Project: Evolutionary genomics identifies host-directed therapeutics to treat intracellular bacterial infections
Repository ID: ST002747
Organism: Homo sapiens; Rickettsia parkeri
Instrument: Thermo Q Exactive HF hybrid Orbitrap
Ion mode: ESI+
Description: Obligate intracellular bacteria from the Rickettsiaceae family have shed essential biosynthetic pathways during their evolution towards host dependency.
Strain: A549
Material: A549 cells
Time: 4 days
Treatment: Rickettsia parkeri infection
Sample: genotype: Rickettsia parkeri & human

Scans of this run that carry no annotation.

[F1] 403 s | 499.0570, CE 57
m/e: 52.4109,53.4370,98.6960,105.6322,109.0870,185.5126,207.3849,218.8129
Rel. Int.: 426,406,452,423,414,447,429,999

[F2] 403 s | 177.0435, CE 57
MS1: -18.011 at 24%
m/e: 78.8858,81.9376,95.9670,106.7990,108.8050
Rel. Int.: 999,774,825,806,839

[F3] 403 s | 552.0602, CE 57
m/e: 52.6461,65.2733,69.5634,149.1678,163.2614,216.8468
Rel. Int.: 308,349,343,436,365,999

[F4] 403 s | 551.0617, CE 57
m/e: 70.4896,86.9800,110.6347,248.4699,275.3595
Rel. Int.: 746,779,999,726,784

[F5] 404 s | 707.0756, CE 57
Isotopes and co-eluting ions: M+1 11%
m/e: 81.9716,144.9091,177.0431,283.0491,336.0523,413.4700
Rel. Int.: 123,166,153,999,451,139

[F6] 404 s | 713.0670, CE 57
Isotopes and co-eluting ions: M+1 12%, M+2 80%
m/e: 71.0373,88.0637,177.0431,179.0405,232.0439,283.0502,285.0471,287.0440,289.0417,336.0523,338.0501,340.0471,342.0490,391.0544
Rel. Int.: 69,102,228,243,66,440,999,544,69,151,487,365,62,71

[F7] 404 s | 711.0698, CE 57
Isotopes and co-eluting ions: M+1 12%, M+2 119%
m/e: 71.0372,73.0344,76.0826,88.0641,177.0437,179.0398,230.0469,232.0447,283.0497,285.0468,287.0437,336.0527,338.0496,340.0479
Rel. Int.: 127,41,39,113,265,241,53,42,761,999,238,245,535,205

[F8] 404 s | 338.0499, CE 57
m/e: 51.2092,54.1848,58.0486,60.4436,79.1361,88.5242,89.1344,225.8816,225.9076
Rel. Int.: 831,804,971,999,909,868,882,969,920

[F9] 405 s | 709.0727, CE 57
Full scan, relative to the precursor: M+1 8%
m/e: 71.0373,88.0637,101.9168,177.0438,179.0407,187.0186,283.0496,285.0467,336.0525,338.0487,439.7577
Rel. Int.: 63,108,56,234,84,52,999,613,501,394,80

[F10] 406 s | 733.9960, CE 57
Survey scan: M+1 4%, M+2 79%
m/e: 55.9900,91.9665,93.9638,102.0725,108.9928,110.9902,197.9737,303.9811,305.9778,307.9734,356.9811,358.9810,360.9750,462.7535
Rel. Int.: 206,999,288,136,761,310,204,229,464,367,178,725,579,136

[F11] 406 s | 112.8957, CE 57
m/e: 58.8202,68.2979,69.0268,74.4352,112.8957
Rel. Int.: 181,168,173,197,999

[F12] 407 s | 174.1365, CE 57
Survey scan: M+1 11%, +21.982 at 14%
m/e: 89.0152,108.0858,109.0919,110.0985,113.0865,127.1248,128.1310,174.1372
Rel. Int.: 24,137,148,38,27,144,999,54

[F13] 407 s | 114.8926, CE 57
m/e: 76.8486,88.6576,114.8932
Rel. Int.: 245,288,999

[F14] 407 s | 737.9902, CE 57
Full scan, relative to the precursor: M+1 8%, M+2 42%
m/e: 55.9899,91.9664,93.9635,108.9928,110.9900,160.1900,199.9707,305.9749,307.9726,309.9702,358.9803,360.9756,362.9756,364.9712
Rel. Int.: 284,670,457,496,346,163,246,270,712,351,402,999,812,362

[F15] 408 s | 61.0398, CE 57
m/e: 51.0730,57.3650,61.0398
Rel. Int.: 69,70,999

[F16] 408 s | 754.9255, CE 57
m/e: 112.8958,114.8932,129.9227,131.9199,218.9028,220.9001,324.9104,326.9066,328.9020,364.1691,377.9077,379.9100,381.9077,383.9022
Rel. Int.: 999,388,202,30,55,65,56,142,72,42,47,164,189,56

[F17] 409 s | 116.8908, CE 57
m/e: 60.6857,83.7897,101.5326,106.4224,116.8907
Rel. Int.: 475,495,478,511,999

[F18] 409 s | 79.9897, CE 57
m/e: 50.8431
Rel. Int.: 999

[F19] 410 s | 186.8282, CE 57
m/e: 52.6201,78.8181,88.0217,112.8959,155.2704
Rel. Int.: 81,77,100,999,80

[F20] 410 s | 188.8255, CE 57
m/e: 67.6019,84.1868,90.5238,112.8959,114.8931,147.0638,153.3782
Rel. Int.: 79,83,94,907,999,108,91

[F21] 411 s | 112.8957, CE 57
m/e: 61.6263,62.9758,69.7762,112.8957
Rel. Int.: 31,37,32,999

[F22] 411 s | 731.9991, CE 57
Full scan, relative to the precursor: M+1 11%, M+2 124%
m/e: 55.9899,91.9663,93.9636,108.9930,110.9900,112.8956,197.9740,199.9703,303.9794,305.9757,307.9739,356.9828,358.9796,360.9757
Rel. Int.: 142,697,159,477,96,64,115,76,517,668,172,493,999,436

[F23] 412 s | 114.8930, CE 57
m/e: 67.5189,68.5580,93.7935,114.8932
Rel. Int.: 43,45,43,999

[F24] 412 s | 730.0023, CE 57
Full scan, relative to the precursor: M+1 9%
m/e: 55.9899,91.9665,108.9930,116.0583,194.1734,196.1250,197.9732,232.2034,303.9796,305.9766,356.9824,358.9799,385.1690
Rel. Int.: 148,832,701,86,113,92,246,105,682,357,999,883,94

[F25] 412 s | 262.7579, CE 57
m/e: 56.2676,62.4323,102.6347,104.9035,112.8958,114.8932,124.2187,154.7581,202.7534
Rel. Int.: 93,88,81,80,999,498,82,81,83

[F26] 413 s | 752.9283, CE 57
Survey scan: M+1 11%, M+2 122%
m/e: 112.8957,114.8931,129.9224,130.9066,131.9196,218.9022,220.8996,271.9039,324.9081,326.9049,328.9036,377.9111,379.9089,381.9062
Rel. Int.: 999,248,165,34,46,86,33,41,131,172,50,154,310,128

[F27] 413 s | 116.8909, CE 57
m/e: 50.4589,52.6814,80.0270,92.3682,93.5698,95.7391,115.0879,116.8910
Rel. Int.: 214,198,260,206,222,236,226,999

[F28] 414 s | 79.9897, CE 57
m/e: 80.0494
Rel. Int.: 999

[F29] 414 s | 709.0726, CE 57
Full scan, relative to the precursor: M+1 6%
m/e: 88.0636,177.0435,283.0500,285.0475,336.0525,338.0508,482.9814
Rel. Int.: 101,223,999,545,345,297,71

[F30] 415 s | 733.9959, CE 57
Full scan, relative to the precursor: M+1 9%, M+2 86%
m/e: 55.9899,91.9664,93.9637,108.9929,110.9904,112.8957,199.9704,303.9788,305.9760,307.9737,356.9831,358.9790,360.9762,362.9722
Rel. Int.: 156,966,240,648,286,148,212,329,778,463,347,999,904,148

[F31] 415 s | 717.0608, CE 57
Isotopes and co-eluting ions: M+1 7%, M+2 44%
m/e: 88.0635,178.2030,179.0398,181.0388,195.1649,283.0505,285.0458,287.0437,289.0409,338.0492,340.0471,342.0457,344.0412,354.3341
Rel. Int.: 89,75,342,143,84,116,551,999,494,182,528,344,88,78

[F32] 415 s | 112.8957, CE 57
m/e: 69.5388,75.8241,78.5851,79.3203,104.8517,112.8957
Rel. Int.: 96,109,100,95,96,999

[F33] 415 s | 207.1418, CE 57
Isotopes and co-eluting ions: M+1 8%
m/e: 60.0808,85.0284,144.1019,148.0683,207.1418
Rel. Int.: 98,999,52,118,471

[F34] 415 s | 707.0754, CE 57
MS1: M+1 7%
m/e: 95.8986,176.9567,177.0435,230.8699,283.0500,336.0541
Rel. Int.: 117,134,138,108,999,519

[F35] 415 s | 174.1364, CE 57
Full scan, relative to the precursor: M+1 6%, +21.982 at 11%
m/e: 109.0918,127.1249,128.1311,148.9254
Rel. Int.: 126,169,999,86

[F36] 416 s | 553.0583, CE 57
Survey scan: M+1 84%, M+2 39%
m/e: 56.2535,58.9488,60.1538,93.5997,196.1837
Rel. Int.: 975,887,890,978,999

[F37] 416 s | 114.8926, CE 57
m/e: 50.8764,55.1973,61.3144,62.7741,83.9809,98.1595,108.0231,114.8935
Rel. Int.: 476,468,501,498,567,543,431,999

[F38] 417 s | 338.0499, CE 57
m/e: 60.9222,125.8568,156.7831,210.2804,243.6260,332.3806
Rel. Int.: 822,895,957,969,904,999

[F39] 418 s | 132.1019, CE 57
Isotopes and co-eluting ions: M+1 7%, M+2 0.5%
m/e: 86.0965,132.1021
Rel. Int.: 999,23

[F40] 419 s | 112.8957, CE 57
m/e: 56.0496,70.0651,84.0809,112.8957
Rel. Int.: 190,188,264,999

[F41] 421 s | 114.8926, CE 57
m/e: 53.5970,60.2994,79.8920,114.8931
Rel. Int.: 145,188,170,999

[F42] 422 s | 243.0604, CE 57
m/e: 83.9782,151.8178,192.0859,197.1661,243.0607
Rel. Int.: 197,147,171,212,999

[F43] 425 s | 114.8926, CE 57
m/e: 50.0377,54.5815,114.8931
Rel. Int.: 178,199,999

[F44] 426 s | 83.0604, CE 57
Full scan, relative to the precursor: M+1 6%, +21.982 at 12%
m/e: 77.3401,83.0604
Rel. Int.: 64,999

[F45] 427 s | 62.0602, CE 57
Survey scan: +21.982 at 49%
m/e: 62.0602
Rel. Int.: 999

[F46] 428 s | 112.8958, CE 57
m/e: 51.9146,73.9833,112.8959
Rel. Int.: 143,140,999

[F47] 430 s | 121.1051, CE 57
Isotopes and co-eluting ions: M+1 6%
m/e: 60.0778,61.0841,62.0919,89.8599,121.1050
Rel. Int.: 55,304,229,9,999

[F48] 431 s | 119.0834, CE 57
m/e: 58.0653,59.0687,59.0730,60.0765
Rel. Int.: 682,999,333,541

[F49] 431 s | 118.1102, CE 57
m/e: 58.0653,59.0732
Rel. Int.: 999,479

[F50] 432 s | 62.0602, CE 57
m/e: 62.0602
Rel. Int.: 999

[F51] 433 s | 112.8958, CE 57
m/e: 72.8860,81.1114,84.8727,112.8957
Rel. Int.: 381,357,419,999

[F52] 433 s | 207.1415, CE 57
m/e: 60.0811,77.9912,85.0284,207.1420
Rel. Int.: 85,43,999,481

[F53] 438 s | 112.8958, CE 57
m/e: 54.7865,61.7866,78.1159,101.9165,112.8957
Rel. Int.: 738,703,770,809,999

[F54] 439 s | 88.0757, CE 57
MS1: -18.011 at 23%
m/e: 70.0653,88.0757
Rel. Int.: 362,999

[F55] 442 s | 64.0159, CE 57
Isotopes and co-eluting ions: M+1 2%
m/e: 50.1942,54.8319
Rel. Int.: 994,999

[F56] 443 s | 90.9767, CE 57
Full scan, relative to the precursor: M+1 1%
m/e: 53.3267,58.2770
Rel. Int.: 999,904

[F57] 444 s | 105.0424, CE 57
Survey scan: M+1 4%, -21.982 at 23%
m/e: 51.0451,55.9778,56.9374,63.9884,67.0280,76.9413,77.8945,85.0895
Rel. Int.: 999,700,649,726,659,691,628,675

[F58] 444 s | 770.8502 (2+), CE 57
m/e: 158.9641,226.9513,294.9394,362.9260,382.6281,430.9140,498.9015,566.8892,634.8743,667.5995,702.8649,770.8514,853.3639
Rel. Int.: 842,979,89,885,21,999,185,116,65,21,48,41,22

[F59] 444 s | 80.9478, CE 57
m/e: 57.3859,65.1638,65.6568,66.7425,75.3806,77.6321,80.9479
Rel. Int.: 199,187,173,153,159,164,999

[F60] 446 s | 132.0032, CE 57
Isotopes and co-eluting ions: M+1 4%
m/e: 69.0317,71.0554,86.0966,108.1332
Rel. Int.: 272,323,999,279
